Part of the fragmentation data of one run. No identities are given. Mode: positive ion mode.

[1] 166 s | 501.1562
# m/z  相対強度
92.039  10
253.088  10
331.110  13
381.109  10
385.168  9
395.142  13
406.033  9
406.880  10
412.726  11
501.154  100

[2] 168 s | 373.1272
# m/z  相対強度
123.042  36
155.085  51
199.901  30
213.107  41
243.069  45
253.104  41
275.160  34
371.177  34
371.215  37
373.126  100

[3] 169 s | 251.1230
# m/z  相対強度
133.062  36
181.089  23
189.000  26
189.126  30
215.076  32
221.039  30
235.004  31
249.110  30
249.177  24
251.127  100

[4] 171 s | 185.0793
# m/z  相対強度
97.969  39
101.964  54
122.039  40
125.065  40
134.989  42
141.960  58
143.962  40
153.052  49
155.065  50
185.080  100

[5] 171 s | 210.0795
# m/z  相対強度
103.054  65
105.034  54
133.104  59
150.983  55
167.064  52
176.924  65
191.110  76
193.114  68
207.987  52
210.077  100

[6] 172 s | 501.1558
# m/z  相対強度
158.076  7
273.120  7
281.125  8
283.147  7
308.166  7
357.117  7
363.013  7
399.069  7
499.183  7
501.156  100

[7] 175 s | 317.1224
# m/z  相対強度
136.947  44
149.058  48
185.075  73
194.055  82
197.080  88
209.083  100
223.130  40
227.091  79
274.074  75
281.101  56

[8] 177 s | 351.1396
# m/z  相対強度
107.073  36
171.137  34
213.087  47
255.093  35
277.061  41
283.013  40
320.103  42
349.181  100
349.284  32
351.140  35

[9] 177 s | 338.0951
# m/z  相対強度
97.062  98
190.967  85
195.930  89
228.057  79
233.156  87
239.018  100
250.035  94
250.057  98
313.013  96
336.158  92

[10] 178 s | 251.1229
# m/z  相対強度
115.958  7
120.027  8
136.045  10
143.082  8
193.066  7
193.099  7
215.070  9
229.077  7
231.139  8
251.124  100

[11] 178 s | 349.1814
# m/z  相対強度
100.870  29
147.045  38
193.082  38
207.101  38
235.071  38
267.020  30
305.864  35
347.108  38
347.150  35
349.183  100

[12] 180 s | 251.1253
# m/z  相対強度
112.869  7
152.026  9
158.996  8
187.787  10
205.041  16
206.062  8
247.981  8
249.078  7
249.111  13
251.125  100

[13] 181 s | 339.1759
# m/z  相対強度
175.941  19
181.045  34
190.090  22
212.942  20
284.146  19
289.821  22
297.073  23
306.073  26
311.037  23
337.104  100

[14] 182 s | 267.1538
# m/z  相対強度
154.023  24
158.076  21
175.930  25
207.098  23
231.112  22
245.087  27
249.114  31
251.097  23
265.148  47
267.157  100

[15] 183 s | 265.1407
# m/z  相対強度
94.014  65
104.063  58
191.008  57
191.100  69
204.084  78
207.032  57
213.116  62
247.139  68
249.113  96
265.141  100

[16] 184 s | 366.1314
# m/z  相対強度
173.122  73
203.031  88
213.096  81
244.038  90
259.037  85
266.103  92
279.103  85
314.131  96
318.708  88
356.143  100

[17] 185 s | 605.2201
# m/z  相対強度
197.874  92
215.032  100
247.123  87
267.049  92
279.139  77
337.043  81
365.040  94
507.135  87
585.264  100
605.226  96

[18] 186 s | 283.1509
# m/z  相対強度
181.052  15
187.171  16
203.113  17
227.081  17
242.084  21
251.080  19
258.125  20
265.138  35
281.138  21
283.153  100

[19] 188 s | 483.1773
# m/z  相対強度
181.047  33
202.116  30
208.154  35
235.084  35
325.119  40
325.682  30
333.164  31
398.095  31
480.712  31
483.184  100

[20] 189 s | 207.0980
# m/z  相対強度
105.079  34
107.049  28
137.096  30
142.058  38
146.958  26
149.059  41
149.096  34
191.110  36
193.046  36
207.099  100

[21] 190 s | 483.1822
# m/z  相対強度
113.070  22
119.048  25
137.062  26
210.879  23
253.110  25
266.068  22
267.152  30
315.118  31
394.122  22
483.187  100

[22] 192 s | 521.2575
# m/z  相対強度
171.106  18
265.140  23
267.159  28
280.155  20
281.142  22
373.155  20
403.099  19
459.222  18
497.090  25
521.260  100

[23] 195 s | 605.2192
# m/z  相対強度
289.046  15
310.084  17
349.050  18
429.112  15
452.867  17
552.218  18
582.687  17
596.212  17
603.200  79
605.226  100

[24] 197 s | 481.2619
# m/z  相対強度
130.965  26
181.053  70
182.055  23
267.149  25
285.103  24
295.151  25
310.080  26
320.103  25
466.281  26
481.261  100

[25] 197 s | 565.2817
# m/z  相対強度
267.143  17
290.078  17
307.156  24
323.136  19
323.162  18
365.078  23
420.787  18
538.257  18
563.140  71
565.282  100

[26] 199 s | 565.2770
# m/z  相対強度
167.069  31
205.053  38
237.007  39
255.214  33
265.148  33
309.135  31
314.142  35
341.193  33
520.612  34
565.283  100

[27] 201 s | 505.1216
# m/z  相対強度
133.048  85
133.090  81
158.114  79
213.182  78
355.070  78
360.072  75
401.111  75
422.105  91
454.080  75
503.309  100

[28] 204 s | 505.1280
# m/z  相対強度
137.093  13
191.142  20
209.158  16
279.066  13
307.143  11
325.165  10
371.115  10
442.394  10
484.985  11
505.134  100

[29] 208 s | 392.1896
# m/z  相対強度
85.891  58
189.063  42
221.119  44
260.154  70
275.074  44
294.099  58
304.057  44
357.173  55
372.121  53
392.194  100

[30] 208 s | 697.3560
# m/z  相対強度
232.002  14
267.143  21
353.193  24
365.173  17
392.085  16
404.999  20
432.681  17
494.844  15
695.218  14
697.357  100

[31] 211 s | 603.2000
# m/z  相対強度
121.927  12
181.057  13
199.063  12
213.925  12
267.155  13
297.110  12
498.601  12
581.160  12
600.273  18
603.200  100

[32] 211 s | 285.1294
# m/z  相対強度
95.053  15
132.132  16
153.057  16
177.089  13
193.129  18
207.096  14
221.134  13
223.107  13
265.143  15
285.132  100

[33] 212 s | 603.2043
# m/z  相対強度
199.046  13
203.068  12
204.067  13
211.064  14
228.917  12
345.230  13
346.107  12
425.139  15
505.174  13
603.203  100

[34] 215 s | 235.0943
# m/z  相対強度
91.050  82
123.039  89
143.046  71
144.060  88
162.113  80
190.061  79
216.134  88
217.083  77
229.050  75
233.081  100

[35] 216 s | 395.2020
# m/z  相対強度
108.918  15
167.077  17
211.096  16
245.137  12
259.085  14
290.082  11
305.151  12
377.082  12
393.191  48
395.206  100

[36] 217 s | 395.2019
# m/z  相対強度
91.062  7
96.868  7
207.101  7
306.286  8
359.181  7
374.151  9
377.171  7
379.219  8
393.194  9
395.203  100

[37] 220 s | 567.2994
# m/z  相対強度
166.090  14
227.177  14
337.102  21
343.156  15
362.206  17
436.134  15
470.262  14
537.690  17
564.801  15
567.307  100

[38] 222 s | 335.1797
# m/z  相対強度
123.044  21
128.062  22
191.088  18
196.076  26
234.157  23
268.078  22
311.913  26
333.145  19
333.177  26
335.179  100

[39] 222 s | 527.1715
# m/z  相対強度
99.855  23
140.042  30
181.048  100
182.051  42
187.071  22
199.058  34
236.113  23
343.104  35
393.230  20
416.658  22

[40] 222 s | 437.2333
# m/z  相対強度
169.048  34
181.055  34
228.057  37
265.079  39
265.137  34
296.160  35
301.083  40
368.189  39
435.193  44
437.239  100

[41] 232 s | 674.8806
# m/z  相対強度
181.051  66
193.052  55
200.078  68
272.154  54
274.078  68
335.184  100
462.203  68
529.189  57
565.751  74
674.876  92

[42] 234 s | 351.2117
# m/z  相対強度
124.006  7
235.092  9
240.103  7
257.729  7
270.197  8
288.062  7
293.142  7
333.224  8
349.195  18
351.213  100

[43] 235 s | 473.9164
# m/z  相対強度
145.046  26
189.090  22
225.035  23
293.090  26
391.251  27
416.167  24
417.162  29
466.923  25
471.926  30
473.912  100

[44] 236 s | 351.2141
# m/z  相対強度
143.103  10
173.078  9
235.092  13
235.132  9
241.137  9
265.987  10
315.198  10
335.183  9
349.193  12
351.213  100

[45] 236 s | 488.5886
# m/z  相対強度
202.113  50
305.158  50
379.874  48
459.281  66
481.066  47
481.252  47
481.589  86
486.178  48
486.569  75
488.592  100

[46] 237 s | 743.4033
# m/z  相対強度
174.066  14
239.141  13
399.101  15
435.231  14
659.253  17
714.722  15
740.903  23
741.238  16
741.882  18
743.396  100

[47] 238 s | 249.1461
# m/z  相対強度
102.065  11
136.056  20
136.117  10
153.091  13
187.107  12
191.104  11
210.165  13
242.151  14
247.122  30
249.146  100

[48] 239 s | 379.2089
# m/z  相対強度
131.093  44
171.023  49
184.058  55
201.028  44
222.768  46
248.103  45
275.163  40
313.091  41
357.116  49
377.194  100

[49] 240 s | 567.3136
# m/z  相対強度
139.037  77
184.071  100
260.192  80
302.113  75
345.164  77
432.251  85
479.099  83
565.253  84
565.322  99
567.316  99

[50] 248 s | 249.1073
# m/z  相対強度
76.004  18
107.044  18
135.074  21
194.124  19
195.090  23
202.113  23
206.063  21
207.110  21
236.116  19
249.110  100

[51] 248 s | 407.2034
# m/z  相対強度
143.106  20
175.116  20
229.150  19
231.170  21
266.773  21
284.251  18
389.112  19
391.223  18
405.227  21
407.209  100

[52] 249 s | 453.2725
# m/z  相対強度
75.089  24
225.106  21
225.243  19
303.121  26
361.183  19
393.174  23
435.263  22
437.229  22
450.237  22
451.264  100

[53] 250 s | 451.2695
# m/z  相対強度
93.023  21
143.108  17
245.138  24
321.158  26
322.033  22
368.666  20
373.193  22
374.163  20
449.231  27
451.270  100

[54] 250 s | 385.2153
# m/z  相対強度
160.082  67
162.070  64
191.072  91
265.124  65
319.099  63
329.162  65
351.130  74
357.135  100
369.133  78
383.197  76

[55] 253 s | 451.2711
# m/z  相対強度
147.114  31
248.132  35
277.154  32
330.252  32
342.175  32
413.183  34
431.221  59
435.219  34
439.690  34
449.247  100

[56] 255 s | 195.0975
# m/z  相対強度
112.077  20
135.971  24
153.057  23
159.116  21
161.063  20
170.030  30
175.108  30
185.099  23
193.085  27
195.098  100

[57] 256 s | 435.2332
# m/z  相対強度
163.077  25
221.901  24
233.084  27
336.109  24
347.186  26
381.890  25
410.949  28
433.222  43
433.664  24
435.232  100

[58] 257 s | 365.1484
# m/z  相対強度
137.057  60
218.964  71
253.193  64
261.243  63
307.147  100
347.193  60
349.240  71
350.207  70
363.173  67
363.206  62

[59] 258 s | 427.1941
# m/z  相対強度
243.141  17
249.161  18
275.203  17
285.104  17
361.880  18
373.089  18
377.233  21
425.222  100
425.343  17
427.192  99

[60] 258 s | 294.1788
# m/z  相対強度
93.069  90
95.055  100
184.080  73
189.099  93
191.039  93
199.147  73
207.098  75
232.078  88
259.127  73
279.148  78

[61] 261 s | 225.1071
# m/z  相対強度
109.101  17
185.061  17
185.102  15
191.137  16
194.085  18
209.151  15
210.088  14
218.031  17
223.086  17
225.107  100

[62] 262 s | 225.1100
# m/z  相対強度
119.054  36
121.071  36
133.101  36
139.116  49
154.157  33
167.102  36
205.115  35
205.186  33
209.151  44
225.107  100

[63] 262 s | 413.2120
# m/z  相対強度
167.074  33
186.062  19
209.045  20
251.167  29
295.111  21
306.150  22
392.145  19
395.138  21
411.276  34
413.214  100

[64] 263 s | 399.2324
# m/z  相対強度
165.066  32
172.100  32
214.059  33
220.064  32
272.167  28
283.171  28
335.650  36
343.178  32
378.147  29
399.236  100

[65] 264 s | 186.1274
# m/z  相対強度
114.904  25
127.092  44
128.102  21
145.024  17
145.105  100
163.115  31
164.119  22
167.072  20
181.124  21
186.127  19

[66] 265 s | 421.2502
# m/z  相対強度
133.067  35
182.060  34
191.066  34
283.111  45
365.859  40
369.225  34
385.099  36
416.431  33
418.497  32
419.235  100

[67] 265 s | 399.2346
# m/z  相対強度
105.071  24
181.047  19
201.158  20
235.133  18
334.222  18
354.958  20
367.162  21
397.261  19
397.322  25
399.235  100

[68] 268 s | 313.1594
# m/z  相対強度
150.053  39
152.061  49
161.043  40
179.070  44
200.126  43
231.054  38
269.112  39
293.175  42
311.146  39
313.161  100

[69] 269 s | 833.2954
# m/z  相対強度
175.030  55
205.041  46
296.055  37
453.279  41
640.840  41
649.693  40
695.881  39
696.842  38
831.296  50
833.298  100

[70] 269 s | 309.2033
# m/z  相対強度
95.084  21
123.088  18
139.078  20
145.096  20
171.081  18
179.118  26
191.094  19
306.725  23
307.184  29
309.205  100

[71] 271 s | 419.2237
# m/z  相対強度
112.099  27
167.072  27
214.112  53
227.128  70
231.118  100
232.121  49
245.136  44
322.083  27
400.259  28
401.216  88

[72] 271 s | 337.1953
# m/z  相対強度
134.924  74
233.111  70
292.855  70
298.124  93
311.063  100
313.049  93
319.186  82
322.194  74
335.175  79
335.220  65

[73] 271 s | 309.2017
# m/z  相対強度
135.091  30
147.117  29
149.135  31
191.149  31
245.062  29
269.073  33
275.170  33
280.135  42
293.200  32
307.186  100

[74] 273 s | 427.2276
# m/z  相対強度
153.966  6
209.154  6
227.099  7
264.110  6
383.225  6
391.652  7
413.213  11
425.242  11
425.302  7
427.229  100

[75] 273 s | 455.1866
# m/z  相対強度
105.034  15
178.942  12
193.062  13
215.032  13
251.125  13
267.261  13
383.260  13
453.210  100
453.296  17
455.185  86

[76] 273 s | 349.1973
# m/z  相対強度
101.912  15
229.095  14
233.773  16
268.124  21
269.171  16
281.869  16
309.887  21
329.168  15
347.181  30
349.196  100

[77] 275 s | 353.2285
# m/z  相対強度
94.130  8
124.996  15
145.862  8
159.126  9
179.121  9
227.150  8
237.102  9
291.208  8
335.178  10
353.229  100

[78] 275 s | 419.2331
# m/z  相対強度
167.063  53
181.046  54
245.150  53
261.108  92
302.109  54
302.137  55
370.112  59
371.108  51
401.215  96
417.233  100

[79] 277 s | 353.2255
# m/z  相対強度
96.055  17
198.180  16
241.140  12
244.979  12
277.125  12
319.178  15
334.214  12
351.128  13
351.209  29
353.230  100

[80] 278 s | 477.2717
# m/z  相対強度
261.114  80
262.109  64
279.196  76
307.154  72
415.282  80
420.310  64
439.228  73
444.285  67
461.134  63
475.252  100

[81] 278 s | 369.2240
# m/z  相対強度
220.088  35
224.074  29
239.166  28
290.777  26
336.215  28
349.204  36
350.163  26
367.162  53
367.206  100
369.225  30

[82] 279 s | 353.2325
# m/z  相対強度
122.092  22
163.113  23
202.136  23
255.135  24
277.155  22
289.130  24
311.055  25
337.249  25
341.763  29
351.212  100

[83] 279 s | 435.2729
# m/z  相対強度
105.069  11
152.083  11
193.088  12
226.083  11
377.236  16
400.123  10
415.261  11
433.223  31
433.250  14
435.271  100

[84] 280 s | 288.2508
# m/z  相対強度
126.094  30
205.178  35
222.220  29
235.203  52
245.069  32
252.232  100
253.158  29
253.238  35
259.111  32
270.230  29

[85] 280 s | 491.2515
# m/z  相対強度
98.110  100
135.120  92
137.064  91
251.126  96
255.090  96
266.139  92
276.079  92
281.092  96
428.861  98
471.264  94

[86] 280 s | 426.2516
# m/z  相対強度
137.923  56
155.105  68
169.126  60
198.070  74
241.138  72
265.147  66
300.117  56
343.222  67
415.135  84
426.253  100

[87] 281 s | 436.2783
# m/z  相対強度
199.049  63
242.158  60
353.134  66
377.230  87
417.267  75
418.127  65
419.255  61
425.184  55
433.231  100
434.267  71

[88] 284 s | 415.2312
# m/z  相対強度
147.078  79
193.129  74
209.117  77
235.129  80
297.046  73
297.203  71
339.174  87
382.132  80
413.183  76
415.236  100

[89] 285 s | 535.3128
# m/z  相対強度
145.103  61
147.049  60
157.102  65
199.091  60
244.119  62
248.141  58
449.321  58
483.304  64
505.317  66
533.268  100

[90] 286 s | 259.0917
# m/z  相対強度
107.086  34
153.130  28
187.163  26
213.163  27
236.091  33
237.096  36
240.118  29
243.234  28
252.079  33
259.093  100

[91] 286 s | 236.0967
# m/z  相対強度
117.088  67
120.070  71
149.125  65
159.928  71
163.076  72
175.071  71
177.084  100
180.142  75
227.099  85
234.050  68

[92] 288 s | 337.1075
# m/z  相対強度
137.087  16
211.094  28
227.111  15
242.111  16
245.165  21
277.157  16
291.198  20
319.195  19
335.179  14
337.106  100

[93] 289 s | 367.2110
# m/z  相対強度
147.081  25
152.058  25
185.145  25
219.144  22
316.343  26
321.165  24
365.137  100
365.187  76
365.200  42
365.215  37

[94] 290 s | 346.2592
# m/z  相対強度
88.125  66
160.110  65
242.155  69
253.120  68
253.221  65
270.125  68
282.154  66
301.194  84
328.243  75
329.241  100

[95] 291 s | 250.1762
# m/z  相対強度
99.055  29
136.059  49
145.091  37
177.158  26
194.118  23
209.114  27
233.993  25
248.119  31
248.141  29
250.175  100

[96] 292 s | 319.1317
# m/z  相対強度
107.940  68
130.047  88
171.101  73
192.016  73
199.178  100
257.186  68
275.206  75
278.179  68
312.138  80
317.261  80

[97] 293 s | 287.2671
# m/z  相対強度
109.988  11
155.159  12
166.976  12
183.082  11
226.149  11
226.216  100
227.221  33
270.238  23
273.182  11
287.267  98

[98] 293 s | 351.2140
# m/z  相対強度
209.114  32
234.285  35
253.208  28
261.220  25
263.134  30
268.110  31
287.093  31
349.124  35
349.186  72
351.214  100

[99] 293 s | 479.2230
# m/z  相対強度
212.799  34
247.067  37
250.177  48
252.134  36
311.139  36
414.272  36
477.144  37
477.261  45
477.277  38
479.227  100

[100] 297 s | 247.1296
# m/z  相対強度
85.039  28
130.999  23
131.077  36
135.060  13
144.189  19
204.127  15
211.133  23
217.107  26
231.142  26
247.128  100

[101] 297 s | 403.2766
# m/z  相対強度
121.065  17
143.113  16
198.942  19
226.218  100
241.143  17
245.137  28
270.239  56
271.252  47
401.067  16
401.227  17

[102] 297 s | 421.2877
# m/z  相対強度
169.082  17
190.088  22
239.083  18
349.247  20
371.177  18
411.691  23
412.900  18
419.232  44
419.282  22
421.293  100

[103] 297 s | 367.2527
# m/z  相対強度
124.039  15
143.106  15
165.096  12
200.884  15
217.192  13
240.143  12
273.100  16
298.275  12
365.134  100
365.187  17

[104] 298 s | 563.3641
# m/z  相対強度
122.074  89
206.023  100
228.966  71
235.878  85
295.189  76
303.107  71
309.201  81
449.046  84
461.267  74
561.344  94

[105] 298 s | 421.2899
# m/z  相対強度
173.135  43
207.144  38
290.140  36
312.162  42
349.180  37
361.238  36
388.665  44
419.248  100
419.280  82
421.290  96

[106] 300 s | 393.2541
# m/z  相対強度
149.021  49
150.143  56
191.964  57
210.013  62
251.126  49
299.769  71
305.106  55
308.156  53
377.268  86
391.250  100

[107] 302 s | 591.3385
# m/z  相対強度
184.077  86
236.095  71
293.175  68
347.186  69
375.222  89
439.044  68
467.241  71
482.080  88
555.311  92
589.281  100

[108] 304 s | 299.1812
# m/z  相対強度
81.042  21
96.994  19
160.057  18
161.108  20
240.232  65
257.255  15
261.172  15
276.082  15
297.186  16
299.182  100

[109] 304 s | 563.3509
# m/z  相対強度
129.070  35
145.027  34
201.164  33
259.064  44
277.181  33
290.696  33
365.124  35
371.149  99
561.335  100
563.351  92

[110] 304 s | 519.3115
# m/z  相対強度
189.241  31
278.090  33
292.000  37
328.905  36
339.192  34
341.193  30
348.184  31
423.085  33
502.275  30
517.303  100

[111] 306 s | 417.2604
# m/z  相対強度
109.111  62
175.970  55
238.204  52
245.139  47
267.088  51
271.248  48
398.933  61
399.227  100
400.244  49
417.257  74

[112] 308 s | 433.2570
# m/z  相対強度
111.110  74
164.118  82
205.092  100
243.125  95
264.969  74
293.175  81
298.117  77
347.182  77
430.676  77
431.267  74

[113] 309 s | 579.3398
# m/z  相対強度
90.948  45
97.098  45
113.095  41
285.130  50
365.128  45
425.233  43
577.259  44
577.310  45
577.332  100
579.344  96

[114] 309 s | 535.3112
# m/z  相対強度
104.108  47
137.060  48
159.094  52
179.073  51
184.074  46
308.215  55
317.126  55
336.219  51
533.286  86
533.315  100

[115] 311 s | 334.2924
# m/z  相対強度
194.068  19
233.810  21
267.121  21
278.126  19
281.279  22
283.121  22
298.274  27
316.284  67
317.288  21
334.293  100

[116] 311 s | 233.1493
# m/z  相対強度
135.053  49
137.832  34
173.075  32
175.108  27
231.094  31
231.127  40
231.188  22
233.151  100

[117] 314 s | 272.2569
# m/z  相対強度
95.946  18
111.119  18
123.115  16
125.101  20
135.118  21
157.119  21
213.192  20
214.097  21
254.256  32
272.255  100

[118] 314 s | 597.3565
# m/z  相対強度
151.069  21
189.118  21
231.100  24
263.119  19
457.194  19
530.120  23
543.382  24
550.765  19
595.341  29
597.363  100

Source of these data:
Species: Homo sapiens
MS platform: maXis
Sample: clinical group: healthy; extract: ethanol-water (1:1); material: skin swab; method: electrospray ionization (positive), C18 reverse phase, maXis Impact
Study: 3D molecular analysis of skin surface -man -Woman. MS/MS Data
